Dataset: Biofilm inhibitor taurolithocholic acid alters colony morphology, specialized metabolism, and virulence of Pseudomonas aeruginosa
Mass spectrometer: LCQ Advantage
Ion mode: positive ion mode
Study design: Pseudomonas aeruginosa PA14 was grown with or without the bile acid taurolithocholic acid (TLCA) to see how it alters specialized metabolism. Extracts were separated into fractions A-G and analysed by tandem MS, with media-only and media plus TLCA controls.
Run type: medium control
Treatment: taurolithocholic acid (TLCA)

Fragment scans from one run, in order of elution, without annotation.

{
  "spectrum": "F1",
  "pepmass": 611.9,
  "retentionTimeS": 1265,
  "peaks": [[238.1, 6], [284.6, 10], [298.5, 6], [312.9, 7], [315.7, 6], [354.7, 40], [355.8, 45], [356.8, 100], [370.9, 8], [371.9, 7], [372.8, 5], [373.8, 5], [386.4, 30], [387.6, 21], [388.5, 19], [578.6, 9], [593.6, 10], [611.8, 19]]
}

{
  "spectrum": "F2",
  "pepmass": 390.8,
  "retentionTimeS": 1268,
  "peaks": [[112.5, 5], [148.9, 100], [162.9, 10], [166.7, 50], [180.6, 8], [260.3, 25], [277.9, 4], [278.7, 70]]
}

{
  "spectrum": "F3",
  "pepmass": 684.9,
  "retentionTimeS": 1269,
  "peaks": [[298.7, 6], [354.7, 11], [355.7, 4], [358.5, 20], [359.4, 6], [372.5, 4], [428.8, 100], [429.8, 34], [444.6, 4], [460.3, 9], [461.4, 6], [684.9, 4]]
}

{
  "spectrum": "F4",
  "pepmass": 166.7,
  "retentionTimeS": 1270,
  "peaks": [[83.4, 5], [106.8, 3], [108.9, 8], [119.8, 32], [120.7, 4], [122.8, 5], [125.0, 3], [138.7, 12], [147.7, 7], [148.6, 35], [149.7, 4], [166.9, 100]]
}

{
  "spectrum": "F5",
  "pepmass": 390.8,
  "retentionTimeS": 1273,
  "peaks": [[112.5, 4], [148.9, 100], [162.8, 8], [166.6, 53], [180.5, 7], [260.3, 20], [278.6, 84]]
}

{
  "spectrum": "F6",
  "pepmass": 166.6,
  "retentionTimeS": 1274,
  "peaks": [[75.0, 1], [84.0, 4], [96.9, 4], [106.8, 11], [109.7, 4], [110.9, 6], [119.8, 29], [120.9, 34], [125.0, 8], [130.6, 5], [134.9, 5], [138.7, 15], [148.6, 42], [149.5, 5], [165.1, 25], [166.8, 100]]
}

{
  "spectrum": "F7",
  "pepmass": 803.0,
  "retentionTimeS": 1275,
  "peaks": [[279.4, 25], [411.0, 10], [413.1, 84], [441.8, 20], [462.5, 13], [543.8, 36], [558.0, 26], [590.5, 59], [614.0, 19], [656.9, 37], [686.5, 40], [703.8, 68], [715.5, 100], [723.3, 5], [764.8, 40], [784.4, 68], [786.7, 29], [802.9, 99]]
}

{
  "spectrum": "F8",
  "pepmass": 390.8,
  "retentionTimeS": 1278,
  "peaks": [[112.6, 3], [148.9, 100], [162.9, 8], [166.6, 44], [180.6, 7], [260.4, 23], [277.8, 5], [278.7, 69]]
}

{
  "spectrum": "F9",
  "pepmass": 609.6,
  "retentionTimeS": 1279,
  "peaks": [[238.5, 7], [284.6, 9], [298.6, 15], [354.2, 4], [354.8, 100], [370.7, 5], [384.5, 3], [386.4, 36], [576.8, 6]]
}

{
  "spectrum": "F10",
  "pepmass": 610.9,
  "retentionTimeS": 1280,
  "peaks": [[238.4, 7], [284.5, 14], [285.6, 6], [298.5, 16], [299.5, 9], [323.3, 3], [354.2, 10], [354.8, 100], [355.7, 94], [370.8, 10], [371.7, 13], [386.5, 50], [387.4, 25], [489.6, 3], [577.8, 5], [592.6, 10], [593.3, 8], [610.8, 25]]
}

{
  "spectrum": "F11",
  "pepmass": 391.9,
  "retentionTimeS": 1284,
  "peaks": [[112.6, 5], [148.9, 67], [166.6, 31], [180.7, 4], [259.6, 5], [260.4, 39], [277.6, 3], [278.6, 100]]
}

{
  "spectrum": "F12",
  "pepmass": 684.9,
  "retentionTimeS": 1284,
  "peaks": [[284.6, 4], [354.8, 15], [355.8, 5], [358.5, 21], [359.5, 8], [372.6, 5], [386.4, 3], [428.8, 100], [429.8, 38], [444.8, 4], [460.4, 10], [461.4, 5], [666.7, 5]]
}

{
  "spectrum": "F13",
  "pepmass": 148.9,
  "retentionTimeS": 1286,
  "peaks": [[72.9, 2], [85.7, 4], [106.9, 1], [116.6, 5], [119.7, 2], [121.0, 1], [121.8, 1], [123.0, 1], [134.1, 1], [148.8, 100]]
}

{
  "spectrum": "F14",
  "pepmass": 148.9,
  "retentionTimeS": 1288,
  "peaks": [[72.4, 5], [85.6, 3], [100.7, 2], [106.8, 1], [108.0, 2], [116.6, 2], [119.5, 2], [120.7, 3], [130.7, 4], [131.7, 1], [134.0, 4], [148.8, 100]]
}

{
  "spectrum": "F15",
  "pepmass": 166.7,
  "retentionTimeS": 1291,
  "peaks": [[92.9, 2], [106.9, 3], [119.8, 23], [120.9, 20], [124.8, 4], [134.6, 4], [138.9, 7], [147.9, 10], [148.7, 39], [149.7, 6], [162.9, 3], [166.8, 100]]
}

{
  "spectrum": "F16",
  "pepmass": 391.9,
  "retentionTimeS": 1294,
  "peaks": [[112.5, 5], [148.9, 69], [162.9, 5], [166.6, 36], [180.7, 3], [259.3, 5], [260.4, 50], [278.6, 100]]
}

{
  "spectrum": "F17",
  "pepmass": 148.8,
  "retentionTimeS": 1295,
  "peaks": [[72.8, 5], [80.6, 5], [85.8, 10], [100.8, 2], [101.7, 2], [106.6, 2], [116.5, 5], [121.0, 1], [129.1, 2], [130.6, 6], [148.9, 100]]
}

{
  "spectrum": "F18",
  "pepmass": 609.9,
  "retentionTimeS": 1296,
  "peaks": [[238.3, 7], [252.4, 3], [268.8, 5], [284.6, 13], [298.5, 16], [354.8, 100], [370.6, 13], [372.5, 3], [385.7, 5], [386.5, 31], [576.7, 9], [609.8, 9]]
}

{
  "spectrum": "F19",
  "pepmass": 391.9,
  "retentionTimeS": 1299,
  "peaks": [[112.6, 5], [148.9, 64], [162.9, 5], [166.6, 34], [180.6, 3], [259.7, 16], [260.5, 41], [277.9, 4], [278.7, 100]]
}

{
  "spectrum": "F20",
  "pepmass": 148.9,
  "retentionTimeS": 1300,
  "peaks": [[72.6, 2], [85.7, 3], [104.5, 2], [106.9, 3], [116.6, 2], [120.7, 8], [129.8, 9], [130.7, 2], [131.6, 2], [135.0, 1], [148.9, 100]]
}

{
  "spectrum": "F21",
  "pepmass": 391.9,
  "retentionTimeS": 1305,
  "peaks": [[112.5, 8], [148.9, 65], [162.7, 5], [166.6, 39], [180.6, 5], [258.8, 4], [259.7, 11], [260.5, 54], [278.1, 6], [278.7, 100], [279.6, 3]]
}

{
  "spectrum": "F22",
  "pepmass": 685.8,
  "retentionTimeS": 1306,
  "peaks": [[298.8, 4], [354.8, 10], [355.8, 7], [358.5, 16], [359.4, 13], [360.3, 9], [372.1, 4], [372.9, 6], [386.4, 4], [387.6, 4], [428.8, 73], [429.8, 100], [430.7, 18], [444.9, 4], [445.7, 5], [460.7, 7], [461.5, 9], [684.2, 9]]
}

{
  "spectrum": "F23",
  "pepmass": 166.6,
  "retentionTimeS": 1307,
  "peaks": [[88.8, 2], [106.3, 3], [108.8, 3], [119.9, 26], [120.8, 10], [124.6, 3], [138.8, 4], [147.8, 3], [148.8, 39], [149.8, 5], [166.9, 100]]
}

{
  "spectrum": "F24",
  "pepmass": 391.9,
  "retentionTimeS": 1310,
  "peaks": [[112.5, 6], [148.9, 69], [166.7, 35], [180.6, 5], [259.3, 6], [260.4, 56], [278.6, 100]]
}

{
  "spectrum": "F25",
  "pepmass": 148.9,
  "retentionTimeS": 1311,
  "peaks": [[58.6, 2], [72.8, 2], [99.7, 3], [101.8, 1], [104.7, 5], [107.9, 3], [116.2, 9], [119.8, 2], [120.9, 5], [130.5, 4], [132.7, 2], [134.5, 2], [148.9, 100]]
}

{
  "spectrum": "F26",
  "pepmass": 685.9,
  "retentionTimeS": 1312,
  "peaks": [[298.6, 7], [354.8, 14], [355.8, 15], [358.5, 21], [359.6, 11], [360.5, 6], [371.9, 6], [372.6, 7], [373.6, 5], [386.4, 5], [387.4, 4], [428.8, 70], [429.8, 100], [430.8, 37], [445.8, 5], [460.3, 8], [461.4, 7], [667.4, 9]]
}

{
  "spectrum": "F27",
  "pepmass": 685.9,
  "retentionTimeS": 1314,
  "peaks": [[354.9, 12], [355.9, 10], [356.8, 4], [358.5, 16], [359.5, 7], [360.5, 10], [372.3, 4], [373.4, 8], [387.5, 7], [428.8, 68], [429.8, 100], [430.8, 36], [445.0, 4], [460.4, 11], [461.3, 12], [462.3, 7], [667.7, 4], [684.2, 9]]
}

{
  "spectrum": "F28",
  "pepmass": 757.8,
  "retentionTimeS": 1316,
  "peaks": [[266.8, 12], [280.8, 8], [282.5, 8], [298.4, 100], [312.5, 34], [340.6, 5], [344.3, 5], [354.7, 10], [356.5, 6], [358.3, 37], [372.6, 9], [389.6, 9], [414.7, 6], [428.8, 31], [446.3, 7], [460.3, 12], [502.7, 67], [534.4, 10]]
}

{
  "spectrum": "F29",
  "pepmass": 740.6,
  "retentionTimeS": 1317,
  "peaks": [[511.9, 31], [580.8, 27], [581.9, 100], [583.0, 12], [593.3, 16], [641.8, 27], [701.9, 13], [722.1, 59], [724.2, 12]]
}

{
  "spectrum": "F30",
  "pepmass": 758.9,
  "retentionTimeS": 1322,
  "peaks": [[266.7, 12], [280.8, 13], [284.5, 4], [296.8, 11], [298.4, 100], [299.5, 13], [312.6, 22], [313.6, 4], [354.7, 9], [358.6, 21], [386.5, 5], [414.9, 8], [428.8, 52], [429.8, 14], [444.3, 7], [502.7, 83], [503.7, 18], [740.4, 10]]
}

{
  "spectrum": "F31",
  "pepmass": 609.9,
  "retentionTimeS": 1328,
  "peaks": [[238.4, 5], [284.5, 14], [298.5, 24], [354.8, 100], [370.7, 6], [372.6, 8], [385.1, 4], [386.4, 43], [576.6, 9], [592.4, 5], [609.9, 9]]
}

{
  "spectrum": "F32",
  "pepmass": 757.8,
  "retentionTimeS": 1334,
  "peaks": [[266.9, 15], [280.9, 7], [282.7, 9], [284.6, 4], [296.4, 8], [297.6, 9], [298.5, 100], [312.5, 28], [313.6, 4], [344.3, 5], [358.5, 33], [372.5, 7], [414.5, 5], [428.7, 54], [446.5, 4], [460.4, 4], [502.1, 8], [502.7, 65]]
}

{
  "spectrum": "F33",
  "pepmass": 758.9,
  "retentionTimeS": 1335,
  "peaks": [[266.8, 8], [280.9, 7], [282.5, 9], [298.5, 94], [299.5, 16], [312.5, 39], [313.6, 6], [354.9, 9], [357.8, 7], [358.5, 20], [372.5, 6], [414.7, 6], [428.8, 50], [429.8, 9], [502.7, 100], [503.8, 13], [534.4, 6], [740.7, 14]]
}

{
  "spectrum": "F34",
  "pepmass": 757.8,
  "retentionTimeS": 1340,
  "peaks": [[266.7, 9], [280.8, 11], [282.6, 4], [296.6, 6], [297.4, 10], [298.4, 100], [312.5, 21], [342.0, 4], [344.2, 7], [354.8, 6], [358.3, 21], [372.5, 8], [414.7, 10], [428.6, 30], [446.4, 9], [502.6, 64], [534.4, 6], [757.5, 8]]
}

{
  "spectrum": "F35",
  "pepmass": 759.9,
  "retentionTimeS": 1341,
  "peaks": [[280.8, 10], [282.4, 14], [283.3, 8], [297.6, 9], [298.5, 100], [299.5, 34], [300.6, 8], [312.6, 15], [354.7, 9], [358.5, 11], [359.4, 16], [414.7, 11], [428.7, 30], [429.8, 23], [430.8, 16], [502.8, 52], [503.7, 69], [504.8, 17]]
}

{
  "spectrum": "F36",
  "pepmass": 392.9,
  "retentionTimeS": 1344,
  "peaks": [[113.1, 4], [148.9, 74], [149.9, 43], [151.0, 5], [166.6, 40], [167.7, 25], [180.7, 5], [257.6, 5], [259.4, 11], [260.4, 28], [261.4, 50], [278.1, 3], [278.8, 70], [279.7, 100], [280.8, 14]]
}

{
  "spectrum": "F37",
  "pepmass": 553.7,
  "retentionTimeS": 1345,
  "peaks": [[223.2, 13], [230.1, 32], [254.5, 11], [277.0, 11], [325.9, 100], [356.1, 9], [370.6, 23], [371.7, 25], [380.1, 12], [388.5, 12], [409.8, 8], [444.3, 21], [469.9, 7], [504.7, 16], [517.5, 8], [536.4, 13], [538.6, 25], [551.8, 17]]
}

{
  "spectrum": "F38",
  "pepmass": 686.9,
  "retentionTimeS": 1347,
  "peaks": [[354.8, 8], [355.7, 4], [356.9, 5], [358.8, 11], [359.8, 4], [360.5, 17], [372.6, 10], [374.0, 4], [428.7, 28], [429.9, 51], [430.8, 100], [431.8, 31], [446.8, 4], [460.4, 4], [462.0, 8], [462.8, 3], [668.7, 7]]
}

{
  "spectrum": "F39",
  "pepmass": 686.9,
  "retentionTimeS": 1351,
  "peaks": [[284.8, 4], [354.9, 6], [356.8, 8], [357.9, 4], [358.7, 16], [359.5, 7], [360.4, 13], [361.5, 5], [372.4, 6], [428.8, 38], [429.8, 41], [430.8, 100], [431.8, 20], [460.5, 6], [461.7, 4], [462.4, 10], [668.5, 10], [686.8, 5]]
}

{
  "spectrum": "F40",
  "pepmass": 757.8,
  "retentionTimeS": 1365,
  "peaks": [[266.5, 10], [280.9, 9], [282.4, 9], [296.7, 21], [297.9, 30], [298.5, 100], [312.6, 22], [354.8, 14], [356.4, 7], [357.7, 16], [358.4, 42], [414.8, 7], [428.7, 53], [456.7, 5], [460.3, 5], [502.7, 85], [534.8, 6], [757.6, 10]]
}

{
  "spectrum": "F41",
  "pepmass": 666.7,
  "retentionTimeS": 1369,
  "peaks": [[356.2, 18], [375.8, 28], [449.8, 10], [489.9, 11], [534.6, 19], [649.0, 71], [666.3, 100]]
}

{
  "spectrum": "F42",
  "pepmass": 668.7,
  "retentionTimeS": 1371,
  "peaks": [[340.8, 28], [394.6, 100], [410.8, 13], [439.9, 70], [488.1, 24], [539.7, 27], [555.9, 51], [623.8, 77], [632.7, 10], [669.0, 12]]
}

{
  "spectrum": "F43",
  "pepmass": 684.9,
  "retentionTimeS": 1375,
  "peaks": [[298.6, 3], [354.7, 12], [358.4, 20], [359.4, 9], [372.4, 6], [386.4, 5], [428.8, 100], [429.8, 28], [460.5, 12], [461.4, 3]]
}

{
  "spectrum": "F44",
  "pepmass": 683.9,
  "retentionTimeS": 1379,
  "peaks": [[268.6, 3], [354.7, 14], [358.4, 38], [372.5, 14], [428.8, 100], [446.0, 3], [455.2, 5], [457.4, 3], [460.2, 15], [683.8, 4]]
}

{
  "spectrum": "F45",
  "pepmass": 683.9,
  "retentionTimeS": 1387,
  "peaks": [[298.5, 5], [312.3, 3], [354.8, 11], [357.9, 4], [358.5, 33], [372.5, 11], [386.4, 11], [428.7, 100], [460.5, 10]]
}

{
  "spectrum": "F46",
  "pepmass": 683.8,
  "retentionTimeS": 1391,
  "peaks": [[224.7, 4], [252.7, 4], [268.9, 10], [325.2, 3], [340.9, 5], [354.9, 25], [356.7, 5], [358.4, 51], [386.4, 4], [418.5, 4], [428.7, 100], [444.7, 10], [460.5, 22], [495.8, 5], [684.0, 6]]
}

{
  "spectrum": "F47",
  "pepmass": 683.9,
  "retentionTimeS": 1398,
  "peaks": [[224.7, 3], [354.7, 13], [358.3, 37], [372.2, 4], [428.8, 100], [460.3, 16], [684.0, 4]]
}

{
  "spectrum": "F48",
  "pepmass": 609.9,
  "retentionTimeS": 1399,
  "peaks": [[284.6, 9], [298.5, 16], [354.8, 100], [370.7, 6], [372.5, 4], [385.3, 5], [386.4, 38], [576.7, 4], [610.0, 4]]
}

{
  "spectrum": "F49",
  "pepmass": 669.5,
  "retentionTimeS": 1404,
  "peaks": [[260.6, 11], [374.8, 3], [397.0, 7], [440.6, 13], [461.2, 19], [505.0, 20], [523.9, 6], [539.0, 13], [560.9, 2], [598.6, 17], [660.3, 22], [669.2, 100]]
}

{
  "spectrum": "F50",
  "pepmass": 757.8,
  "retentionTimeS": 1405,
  "peaks": [[238.4, 10], [266.7, 9], [282.6, 8], [297.0, 13], [298.4, 100], [312.4, 38], [342.3, 6], [344.7, 7], [354.6, 5], [356.4, 9], [358.4, 32], [369.0, 8], [372.3, 6], [414.7, 6], [428.7, 34], [446.4, 11], [488.8, 7], [502.6, 68]]
}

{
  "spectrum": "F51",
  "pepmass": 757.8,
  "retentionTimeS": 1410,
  "peaks": [[266.8, 3], [268.7, 3], [280.9, 10], [282.5, 4], [297.8, 8], [298.5, 100], [312.5, 18], [344.3, 7], [354.6, 4], [358.3, 30], [372.5, 8], [414.7, 11], [428.9, 30], [502.7, 61], [532.9, 4], [533.9, 5], [758.1, 4]]
}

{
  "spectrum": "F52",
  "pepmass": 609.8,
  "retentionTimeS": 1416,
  "peaks": [[238.5, 6], [282.5, 3], [284.6, 12], [298.0, 6], [298.6, 14], [312.5, 4], [354.8, 100], [370.7, 14], [372.3, 6], [386.4, 45], [576.7, 9], [609.8, 5]]
}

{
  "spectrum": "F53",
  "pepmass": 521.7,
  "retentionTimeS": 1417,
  "peaks": [[283.0, 4], [297.6, 9], [300.4, 5], [301.6, 4], [314.4, 4], [315.8, 4], [343.6, 7], [365.6, 8], [383.3, 4], [390.7, 6], [395.4, 9], [397.3, 6], [409.5, 100], [466.0, 4], [501.3, 6], [502.9, 8], [504.5, 12], [522.0, 5]]
}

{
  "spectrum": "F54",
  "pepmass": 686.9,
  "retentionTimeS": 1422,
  "peaks": [[354.8, 5], [355.7, 5], [356.8, 8], [358.2, 16], [359.1, 11], [360.6, 14], [361.4, 9], [372.8, 4], [374.2, 7], [428.9, 58], [429.9, 67], [430.8, 100], [431.7, 19], [446.0, 5], [461.0, 19], [462.0, 20], [462.9, 7], [668.5, 11]]
}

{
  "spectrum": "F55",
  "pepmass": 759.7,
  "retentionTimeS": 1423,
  "peaks": [[280.7, 10], [281.8, 12], [282.7, 8], [298.0, 30], [298.7, 97], [299.5, 38], [300.4, 14], [312.6, 30], [313.5, 16], [354.7, 8], [358.4, 9], [372.5, 7], [428.7, 20], [429.8, 48], [502.8, 42], [503.7, 100], [504.8, 29], [741.7, 12]]
}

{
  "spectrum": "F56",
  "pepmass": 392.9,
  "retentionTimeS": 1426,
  "peaks": [[112.5, 8], [148.9, 83], [149.9, 51], [150.9, 9], [162.9, 12], [166.6, 39], [167.7, 31], [168.5, 7], [180.6, 11], [257.0, 3], [258.1, 4], [259.3, 8], [260.4, 44], [261.4, 50], [278.6, 82], [279.7, 100], [280.6, 17]]
}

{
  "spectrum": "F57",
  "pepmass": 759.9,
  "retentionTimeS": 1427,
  "peaks": [[281.8, 12], [282.6, 9], [296.6, 7], [297.5, 9], [298.5, 100], [299.5, 38], [300.5, 15], [312.4, 24], [354.8, 10], [357.2, 8], [358.5, 22], [428.7, 36], [429.8, 47], [430.7, 20], [502.7, 56], [503.7, 87], [504.7, 32], [741.5, 9]]
}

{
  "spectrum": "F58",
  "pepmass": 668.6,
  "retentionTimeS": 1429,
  "peaks": [[325.0, 19], [410.5, 44], [432.9, 10], [556.1, 28], [559.9, 11], [614.8, 10], [635.6, 17], [650.0, 100]]
}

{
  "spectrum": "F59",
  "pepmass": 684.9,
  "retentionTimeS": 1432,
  "peaks": [[284.7, 3], [354.7, 11], [358.4, 17], [359.5, 8], [370.9, 5], [372.3, 8], [386.4, 4], [428.8, 100], [429.7, 38], [444.7, 6], [460.3, 9], [461.3, 7], [666.7, 4]]
}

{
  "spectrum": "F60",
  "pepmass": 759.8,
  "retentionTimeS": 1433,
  "peaks": [[266.6, 7], [280.8, 7], [281.9, 6], [298.4, 100], [299.5, 36], [300.6, 13], [312.6, 10], [313.5, 7], [354.9, 7], [355.8, 7], [358.6, 19], [359.5, 11], [428.7, 26], [429.7, 32], [502.8, 35], [503.8, 58], [504.7, 11], [741.6, 10]]
}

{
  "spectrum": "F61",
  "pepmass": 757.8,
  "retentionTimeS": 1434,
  "peaks": [[268.7, 7], [280.2, 6], [282.6, 14], [297.5, 24], [298.5, 100], [312.6, 7], [324.9, 7], [354.7, 4], [357.8, 12], [358.6, 16], [372.5, 5], [414.8, 8], [428.8, 33], [446.3, 7], [460.1, 4], [502.7, 78], [594.7, 4], [758.0, 8]]
}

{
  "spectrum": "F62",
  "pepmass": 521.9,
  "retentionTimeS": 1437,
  "peaks": [[212.8, 6], [304.8, 6], [311.8, 3], [314.6, 12], [391.1, 6], [395.6, 7], [409.6, 100], [503.0, 3], [521.9, 8]]
}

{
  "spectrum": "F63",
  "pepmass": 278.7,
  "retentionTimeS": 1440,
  "peaks": [[106.9, 3], [112.8, 4], [135.9, 4], [148.8, 69], [162.5, 3], [166.0, 5], [166.7, 100], [180.3, 5], [190.9, 9], [197.8, 6], [202.5, 5], [204.5, 86], [220.9, 10], [222.7, 7], [242.5, 14], [259.5, 11], [260.7, 34], [278.9, 77]]
}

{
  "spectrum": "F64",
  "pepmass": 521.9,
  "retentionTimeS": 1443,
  "peaks": [[221.6, 3], [247.2, 4], [277.5, 4], [300.6, 3], [301.6, 7], [314.8, 4], [325.6, 3], [351.3, 6], [365.5, 7], [372.7, 5], [390.8, 13], [395.5, 21], [407.0, 6], [409.6, 100], [513.8, 6], [521.9, 7]]
}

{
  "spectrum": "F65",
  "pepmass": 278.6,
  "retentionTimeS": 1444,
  "peaks": [[105.7, 5], [122.9, 6], [148.8, 23], [163.3, 4], [165.7, 7], [166.7, 100], [203.4, 6], [204.5, 68], [218.9, 9], [231.9, 17], [245.7, 8], [246.8, 6], [250.1, 4], [259.9, 9], [260.8, 30], [262.1, 10], [263.0, 7], [278.9, 32]]
}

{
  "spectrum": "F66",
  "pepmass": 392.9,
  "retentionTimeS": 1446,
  "peaks": [[148.9, 57], [149.9, 38], [151.0, 6], [162.9, 8], [166.6, 24], [167.7, 18], [168.7, 7], [259.0, 6], [260.3, 23], [261.4, 44], [262.3, 3], [278.7, 50], [279.7, 100], [280.7, 8]]
}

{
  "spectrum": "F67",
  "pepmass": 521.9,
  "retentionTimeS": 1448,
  "peaks": [[297.7, 6], [299.2, 7], [365.8, 3], [377.5, 3], [390.8, 6], [395.5, 14], [408.5, 3], [409.7, 100], [477.9, 6], [496.3, 4], [503.9, 4], [522.1, 7]]
}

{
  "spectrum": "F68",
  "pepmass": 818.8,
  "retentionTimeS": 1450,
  "peaks": [[511.1, 34], [585.5, 40], [592.5, 15], [626.3, 77], [717.0, 21], [758.1, 40], [759.9, 47], [782.5, 57], [796.4, 100], [800.1, 20], [801.1, 16]]
}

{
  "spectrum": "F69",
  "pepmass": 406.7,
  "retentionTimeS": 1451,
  "peaks": [[128.3, 64], [132.9, 22], [139.3, 27], [165.8, 19], [222.7, 13], [240.8, 28], [261.3, 100], [273.7, 18], [290.3, 41], [294.2, 68], [295.0, 29], [357.1, 17], [371.1, 66], [375.1, 19], [387.8, 84], [388.9, 67], [389.6, 12], [407.0, 93]]
}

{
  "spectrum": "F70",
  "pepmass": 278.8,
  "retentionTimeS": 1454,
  "peaks": [[124.8, 7], [131.0, 5], [138.9, 5], [147.1, 6], [148.8, 66], [166.5, 65], [180.6, 11], [191.2, 9], [194.1, 9], [203.7, 7], [204.5, 100], [209.9, 5], [232.9, 8], [249.4, 11], [250.9, 8], [256.5, 7], [261.6, 5], [278.8, 50]]
}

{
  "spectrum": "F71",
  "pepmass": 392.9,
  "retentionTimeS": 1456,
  "peaks": [[112.6, 8], [148.9, 70], [149.8, 44], [151.0, 6], [164.0, 3], [166.7, 34], [167.6, 19], [180.6, 11], [181.5, 4], [258.7, 3], [259.5, 5], [260.4, 27], [261.4, 53], [262.5, 3], [277.8, 4], [278.6, 72], [279.7, 100], [280.7, 8]]
}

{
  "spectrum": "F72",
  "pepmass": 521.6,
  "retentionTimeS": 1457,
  "peaks": [[225.5, 6], [279.6, 5], [296.6, 4], [297.5, 11], [298.4, 11], [300.4, 11], [314.3, 4], [364.8, 8], [365.6, 5], [387.6, 5], [395.6, 16], [397.7, 3], [405.9, 4], [408.9, 7], [409.6, 100], [416.6, 7], [446.6, 11], [504.6, 19]]
}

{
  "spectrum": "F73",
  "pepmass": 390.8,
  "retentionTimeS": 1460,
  "peaks": [[112.6, 6], [148.9, 100], [162.8, 5], [166.7, 52], [180.6, 7], [260.4, 20], [278.6, 87]]
}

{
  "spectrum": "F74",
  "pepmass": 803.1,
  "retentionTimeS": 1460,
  "peaks": [[375.9, 3], [409.8, 3], [412.9, 100], [502.6, 7], [507.9, 4], [544.6, 12], [767.3, 4], [784.3, 3], [803.0, 6]]
}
